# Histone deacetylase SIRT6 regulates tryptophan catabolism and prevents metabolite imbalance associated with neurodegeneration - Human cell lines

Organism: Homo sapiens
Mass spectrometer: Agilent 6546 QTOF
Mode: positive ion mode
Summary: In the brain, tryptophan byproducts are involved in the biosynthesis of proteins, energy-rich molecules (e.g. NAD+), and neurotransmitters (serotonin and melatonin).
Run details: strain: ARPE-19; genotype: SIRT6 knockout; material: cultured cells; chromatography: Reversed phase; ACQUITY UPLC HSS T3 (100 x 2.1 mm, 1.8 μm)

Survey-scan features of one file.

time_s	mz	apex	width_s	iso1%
429	878.323	3.4e4	15	51
429	764.161	3.2e4	9	-
429	237.073	3.0e4	5	-
429	877.609	2.5e4	13	-
429	268.151	2.5e4	13	-
429	877.465	2.1e4	9	-
430	764.788	1.1e5	8	-
430	764.664	1.1e5	8	53
430	764.538	1.0e5	8	73
430	178.061	8.7e4	5	-
430	764.413	7.9e4	8	114
430	764.287	5.3e4	9	75
430	877.894	4.2e4	13	53
430	878.182	3.8e4	11	47
430	878.037	3.8e4	13	58
430	878.466	3.3e4	13	52
430	877.749	3.1e4	14	72
430	319.139	2.6e4	5	-
432	190.107	1.3e5	5	-
432	329.149	1.3e5	5	21
432	320.590	1.0e5	6	-
432	212.089	9.2e4	5	-
432	795.311	9.1e4	6	35
432	878.609	2.6e4	13	-
432	387.169	2.5e4	5	-
432	333.155	2.4e4	4	-
432	409.205	2.0e4	11	-
432	318.201	1.6e4	9	-
433	259.115	3.2e4	5	-
433	433.204	3.2e4	6	-
433	361.124	2.8e4	9	-
433	360.212	2.0e4	8	-
434	149.117	1.4e5	6	-
434	181.066	8.8e4	9	20
434	208.133	8.0e4	5	-
434	262.118	5.6e4	5	-
434	117.091	2.1e4	5	-
434	59.049	1.9e4	6	-
434	441.233	1.7e4	13	-
435	73.064	3.9e4	5	-
437	388.253	1.2e5	5	19
437	200.091	5.0e4	5	-
437	371.227	4.3e4	5	-
437	302.207	3.7e4	6	-
437	288.191	3.3e4	5	-
437	183.101	3.2e4	6	-
437	233.128	2.5e4	10	-
437	409.183	2.3e4	6	-
437	557.816	2.1e4	6	-
437	192.032	2.1e4	15	-
437	557.565	1.9e4	6	90
437	276.134	1.8e4	10	-
437	218.139	1.7e4	6	-
437	301.975	1.7e4	60	-
438	267.167	1.2e5	6	-
438	223.094	6.5e4	6	-
438	459.544	5.0e4	5	-
438	328.223	3.1e4	8	-
438	452.242	2.8e4	5	-
438	576.809	2.2e4	8	-
438	86.096	2.0e4	123	-
438	136.112	1.8e4	6	-
438	196.003	1.8e4	6	-
439	669.346	6.7e4	5	96
439	490.130	5.4e4	8	21
439	421.174	4.9e4	5	-
439	383.228	2.2e4	14	-
439	350.168	1.7e4	9	-
440	422.158	5.8e4	5	22
440	346.196	2.6e4	9	-
440	225.073	2.6e4	5	-
440	145.049	1.7e4	60	-
440	133.105	1.6e4	60	-
442	334.139	6.8e4	5	-
442	320.124	4.9e4	5	-
442	588.953	4.8e4	5	99
442	297.127	3.8e4	5	-
442	467.195	3.1e4	6	-
442	398.135	3.0e4	5	-
442	280.960	3.0e4	183	19
442	376.153	2.9e4	5	-
442	156.042	2.9e4	30	-
442	172.956	2.2e4	54	-
442	213.073	1.9e4	8	-
442	551.965	1.6e4	50	-
443	407.188	5.4e4	6	20
443	217.104	1.9e4	68	-
443	873.185	1.7e4	9	-
444	614.289	1.2e5	6	63
444	262.110	8.3e4	5	-
444	217.154	7.6e4	5	-
444	192.065	5.3e4	5	-
444	477.230	3.8e4	6	24
444	625.279	3.8e4	6	55
444	292.102	2.2e4	6	-
444	320.160	1.7e4	9	-
444	143.039	1.7e4	61	-
444	322.139	1.6e4	5	-
445	378.214	6.0e4	5	-
445	281.095	2.5e4	5	-
445	115.075	2.1e4	6	-
445	607.921	1.8e4	54	-
447	215.125	1.3e5	11	12
447	432.279	8.8e4	6	-
447	399.126	8.1e4	5	-
447	379.197	4.8e4	5	-
447	433.247	3.6e4	5	-
447	578.920	1.8e4	55	-
447	951.436	1.7e4	5	-
447	126.022	1.7e4	60	-
448	379.222	1.3e5	6	48
448	415.253	3.4e4	6	-
448	172.006	3.3e4	5	-
448	378.164	3.0e4	6	-
448	257.099	2.4e4	5	-
448	143.070	2.2e4	5	-
448	183.086	2.0e4	127	-
448	404.195	1.9e4	5	-
449	301.473	7.7e4	179	-
449	691.325	5.7e4	6	66
449	267.167	3.6e4	5	-
449	290.195	2.6e4	6	-
449	72.080	1.6e4	125	-
450	410.104	9.5e4	5	33
450	243.133	5.3e4	5	-
450	178.086	3.7e4	16	16
450	158.117	3.5e4	5	-
450	411.103	2.8e4	5	-
450	236.163	2.3e4	5	-
450	702.317	2.2e4	5	63
450	265.114	2.2e4	6	-
452	211.144	4.4e4	6	-
452	218.078	2.1e4	16	-
452	385.244	1.7e4	11	-
453	73.532	7.3e4	66	-
453	438.237	6.1e4	11	41
453	334.139	4.6e4	5	-
453	521.256	3.8e4	6	23
453	407.733	2.7e4	5	46
453	381.214	2.6e4	5	-
453	110.020	1.8e4	55	-
454	160.133	1.0e5	5	-
454	461.253	8.9e4	5	22
454	444.125	7.9e4	5	21
454	451.214	5.4e4	5	-
454	756.411	4.0e4	6	43
454	287.146	4.0e4	5	-
454	282.191	3.0e4	5	-
454	446.259	1.7e4	5	-
455	105.033	8.2e4	5	-
455	368.676	7.6e4	6	39
455	161.033	5.5e4	6	-
455	224.029	5.0e4	5	-
455	205.068	4.1e4	88	-
455	281.095	3.4e4	5	-
455	601.333	3.3e4	14	43
455	459.279	2.3e4	5	-
455	373.243	2.2e4	5	-
455	561.238	2.1e4	5	-
455	311.120	1.8e4	8	-
455	289.138	1.7e4	10	-
455	558.274	1.7e4	5	-
457	279.170	1.2e5	5	20
457	476.305	5.9e4	5	-
457	184.169	3.0e4	5	-
457	153.052	3.0e4	8	-
457	191.008	2.5e4	9	-
457	633.394	1.9e4	6	-
457	532.290	1.7e4	5	-
457	330.238	1.6e4	5	-
458	343.129	8.8e4	5	-
458	690.976	4.9e4	8	25
458	267.042	3.3e4	8	-
458	327.078	3.2e4	6	-
458	187.060	2.8e4	5	-
458	242.060	2.2e4	8	-
458	353.116	1.7e4	5	-
459	379.069	1.4e5	6	20
459	373.061	8.4e4	5	-
459	297.087	6.7e4	8	15
459	367.669	5.2e4	6	41
459	304.165	3.3e4	8	-
459	275.105	3.2e4	8	-
459	531.113	2.8e4	5	-
459	370.486	2.7e4	5	49
460	297.127	5.4e4	6	-
460	380.179	2.2e4	10	-
462	111.117	4.2e4	5	-
462	565.281	3.2e4	6	-
462	425.275	1.9e4	10	-
462	465.193	1.8e4	6	-
462	245.095	1.6e4	5	-
463	260.131	1.4e5	6	18
463	401.276	8.0e4	5	-
463	243.133	6.8e4	5	-
463	495.240	3.5e4	6	-
463	302.149	2.4e4	10	-
463	218.057	2.1e4	5	-
463	445.493	1.9e4	5	-
463	320.217	1.9e4	5	-
